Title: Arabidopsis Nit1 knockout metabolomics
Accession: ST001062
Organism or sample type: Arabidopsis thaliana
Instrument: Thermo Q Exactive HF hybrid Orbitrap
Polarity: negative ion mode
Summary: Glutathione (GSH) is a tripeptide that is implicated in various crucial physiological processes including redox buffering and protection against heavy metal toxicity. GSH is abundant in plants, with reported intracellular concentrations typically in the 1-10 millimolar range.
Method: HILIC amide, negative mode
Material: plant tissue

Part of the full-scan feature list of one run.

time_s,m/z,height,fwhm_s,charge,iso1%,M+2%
561,154.9742,2.7e5,2,-,-,-
562,387.1148,3.7e6,2,1,15,3
562,439.0862,2.5e6,2,1,12,-
562,341.1091,2.3e6,2,1,12,-
562,537.0633,2.8e5,1,-,-,-
563,496.1789,8.1e5,2,1,21,-
563,78.9577,7.9e5,7,-,-,-
563,507.1571,7.1e5,2,-,-,-
563,474.1468,4.0e5,2,-,-,-
563,217.0575,3.8e5,1,-,-,-
563,515.2212,4.5e5,2,-,-,-
563,149.0446,3.9e6,5,1,6,-
563,179.0553,3.3e6,5,-,-,-
563,236.0998,2.0e6,5,-,-,-
563,209.0663,1.5e6,5,-,-,-
563,163.0604,9.4e5,5,-,-,-
563,101.0232,9.1e5,5,-,-,-
563,105.0181,6.5e5,5,-,-,-
563,188.0557,4.4e5,5,-,-,-
563,328.1741,3.7e5,3,-,-,-
563,133.0324,3.5e5,5,-,-,-
563,232.1666,2.9e5,2,-,-,-
564,174.1006,4.1e6,4,1,6,-
564,156.0769,3.2e6,3,1,6,-
564,567.3339,2.9e6,3,1,19,2
564,393.2220,2.4e6,3,1,17,-
564,695.4409,1.4e6,3,1,30,4
564,271.0815,1.1e6,5,-,-,-
564,410.2119,9.1e5,4,-,-,-
564,253.0566,6.7e5,4,1,10,-
564,172.4794,4.1e5,3,-,-,-
564,173.7309,3.7e5,2,-,-,-
564,356.1707,3.1e5,5,-,-,-
564,170.3554,3.0e5,3,-,-,-
564,282.0655,2.7e5,2,-,-,-
564,241.0918,4.1e5,11,-,-,-
564,175.9186,2.8e5,4,-,-,-
565,369.1982,3.3e5,5,-,-,-
566,584.3243,1.5e6,5,1,24,-
566,154.9976,6.0e5,6,-,-,-
566,445.1933,4.6e5,5,-,-,-
566,216.1349,3.2e5,2,-,-,-
566,165.0313,3.0e5,5,-,-,-
566,165.0795,2.6e5,4,-,-,-
566,259.0225,2.6e6,3,1,9,-
566,147.0289,1.1e6,12,-,-,-
566,355.0886,5.7e5,2,-,-,-
566,619.3056,5.5e5,5,-,-,-
567,411.2105,2.6e5,4,1,27,-
567,91.0024,1.9e6,5,1,4,-
567,146.9649,1.1e6,3,-,-,-
567,241.0118,1.0e6,2,1,8,-
568,549.1680,3.5e6,3,1,22,5
568,669.2110,7.4e5,2,1,26,-
568,677.2747,6.8e5,2,1,32,-
568,503.1624,4.1e5,2,1,26,-
568,273.0383,6.1e5,3,-,-,-
568,601.1396,5.1e5,3,1,20,-
569,274.1048,1.2e6,2,1,9,-
570,128.0342,1.8e6,53,-,-,-
570,299.0958,4.7e5,6,1,5,-
570,282.0654,4.3e5,2,1,12,-
570,345.0611,2.8e5,2,-,-,-
570,334.1260,4.1e5,2,1,15,-
572,78.9577,3.3e5,8,-,-,-
572,254.0155,3.1e5,25,-,-,-
572,247.0572,2.6e5,2,-,-,-
572,115.0025,2.3e6,11,1,4,-
572,147.0289,1.8e6,8,1,5,-
572,154.0613,1.6e6,4,-,-,-
572,101.0232,9.1e5,3,-,-,-
572,250.0181,7.5e5,5,1,5,-
572,217.9915,6.2e5,9,1,3,-
572,135.0480,5.4e5,5,-,-,-
572,293.0993,4.9e5,7,1,14,-
572,175.0241,4.8e5,17,-,-,-
572,89.0232,4.7e5,16,-,-,-
572,105.0182,4.5e5,4,-,-,-
572,159.9644,4.2e5,8,-,-,-
572,271.1051,4.0e5,4,1,12,-
572,154.9977,3.5e5,3,-,-,-
572,174.0400,3.5e5,6,-,-,-
572,181.9465,3.4e5,11,-,-,-
572,71.0125,3.4e5,16,-,-,-
572,87.0074,3.3e5,11,-,-,-
572,223.0457,3.2e5,18,-,-,-
572,217.0075,3.0e5,7,-,-,-
572,280.0288,2.9e5,8,1,6,-
572,201.0876,2.5e5,2,-,-,-
573,91.0024,1.9e6,20,-,-,-
573,294.0834,7.3e5,6,1,11,-
573,258.0386,9.7e5,2,-,-,-
574,151.0061,5.4e5,7,-,-,-
574,259.0226,1.7e6,5,1,7,-
574,352.9972,3.1e5,3,-,-,-
575,101.0232,9.3e5,5,-,-,-
576,289.0333,6.7e5,4,1,8,-
576,202.1193,3.6e5,2,-,-,-
577,260.0890,4.2e5,4,1,13,-
577,459.1362,3.7e5,2,1,21,-
577,201.1352,3.3e5,4,1,9,-
577,337.1733,3.2e5,5,1,12,-
577,417.1592,3.2e5,5,1,13,-
577,354.1634,3.0e5,5,1,12,-
577,291.1677,2.8e5,5,1,15,-
579,387.1149,2.6e6,2,1,14,4
579,341.1092,9.6e5,2,1,14,-
579,439.0866,3.9e5,2,1,14,-
579,507.1571,3.8e5,2,1,19,-
579,112.9845,5.8e5,20,-,-,-
579,342.0880,2.5e5,4,1,18,-
581,662.1035,4.2e5,2,1,24,-
581,357.1043,3.6e5,9,1,12,-
581,540.0543,3.0e5,2,1,11,-
581,325.0779,2.6e5,3,1,15,-
582,101.0232,8.4e5,5,1,7,-
582,89.0232,3.6e5,7,-,-,-
583,96.9684,1.2e6,7,-,-,-
583,322.0183,3.9e5,4,1,4,-
584,221.0300,2.2e6,12,1,8,2
584,519.0526,8.9e5,2,1,13,6
584,129.0183,5.4e5,15,1,6,-
584,319.0309,4.0e5,12,1,11,-
584,203.0193,3.9e5,12,1,9,-
584,231.9315,3.8e5,26,-,-,-
584,357.0001,3.4e5,4,1,7,-
584,344.0004,3.1e5,4,-,-,-
584,615.1189,2.7e5,3,1,16,-
584,355.0885,1.8e6,4,1,14,2
584,500.1021,9.8e5,2,1,17,6
584,335.1575,7.5e5,6,1,13,-
584,275.1252,3.9e5,2,1,12,-
585,593.0900,2.6e5,2,-,-,-
586,114.9319,9.4e5,2,-,-,-
586,101.0232,8.2e5,5,-,-,-
586,334.9752,2.6e5,2,-,-,-
587,197.9143,2.8e5,2,-,-,-
587,132.0292,8.1e5,6,-,-,-
589,146.9650,2.3e6,4,-,-,-
589,269.0547,7.8e5,5,1,9,-
589,96.9589,4.5e5,6,-,-,-
589,643.1740,2.7e5,4,1,30,8
589,134.0166,7.6e5,2,-,-,-
590,209.0299,1.5e6,6,-,-,-
590,101.0232,9.6e5,10,-,-,-
590,606.0757,6.6e5,2,1,16,-
590,129.0183,4.8e5,5,-,-,-
590,111.0076,2.8e5,12,-,-,-
590,146.9650,2.7e6,2,-,-,-
590,96.9683,9.8e5,4,-,-,-
590,134.0165,7.9e5,2,-,-,-
590,217.9915,3.9e5,5,-,-,-
590,302.1360,3.0e5,5,1,10,-
590,250.0181,3.0e5,5,-,-,-
590,260.1254,2.5e5,3,-,-,-
591,261.0730,6.8e5,12,-,-,-
591,289.1156,6.6e5,2,1,10,-
591,135.0288,5.3e5,2,-,-,-
591,89.0232,3.5e5,6,-,-,-
591,181.9371,3.0e5,2,-,-,-
593,232.8831,4.5e5,6,-,-,-
593,216.9091,4.2e6,6,-,-,-
593,195.9263,3.8e6,4,-,-,-
593,176.9161,3.8e6,3,-,-,-
593,97.9582,3.0e6,3,-,-,-
593,79.9560,5.8e5,3,-,-,-
593,96.6965,5.5e5,2,-,-,-
593,259.8396,5.4e5,3,-,-,-
593,198.9182,4.8e5,4,-,-,-
593,218.9049,4.6e5,5,-,-,-
593,195.6763,3.9e5,3,-,-,-
593,194.1810,3.9e5,2,-,-,-
593,98.1353,3.9e5,4,-,-,-
593,198.9267,3.7e5,4,-,-,-
593,95.8028,3.3e5,2,-,-,-
593,178.9120,3.0e5,3,-,-,-
593,191.6435,2.8e5,3,-,-,-
593,198.2947,2.5e5,4,-,-,-
594,314.8770,5.5e5,5,-,-,-
594,97.2210,2.6e5,3,-,-,-
595,96.9771,1.5e6,3,-,-,-
595,330.8419,2.8e5,5,-,-,-
596,91.0024,2.1e6,1,-,-,-
596,336.8592,4.9e5,5,-,-,-
597,165.0396,3.2e6,2,1,6,-
597,191.0192,1.3e6,2,-,-,-
597,195.0504,6.7e5,2,-,-,-
597,115.0025,5.9e5,2,-,-,-
597,314.8646,5.5e5,1,-,-,-
597,147.0289,4.2e5,2,-,-,-
597,149.0445,4.2e5,2,-,-,-
597,221.0301,3.0e5,3,-,-,-
597,282.9532,2.6e5,2,-,-,-
597,100.9324,3.2e5,2,-,-,-
598,243.8992,4.0e5,2,-,-,-
598,164.9341,5.7e5,4,1,11,16
599,565.0485,1.2e6,3,1,17,4
599,100.9324,4.3e5,7,-,-,-
600,114.9875,3.7e6,4,1,2,13
600,130.9825,2.7e6,3,1,2,14
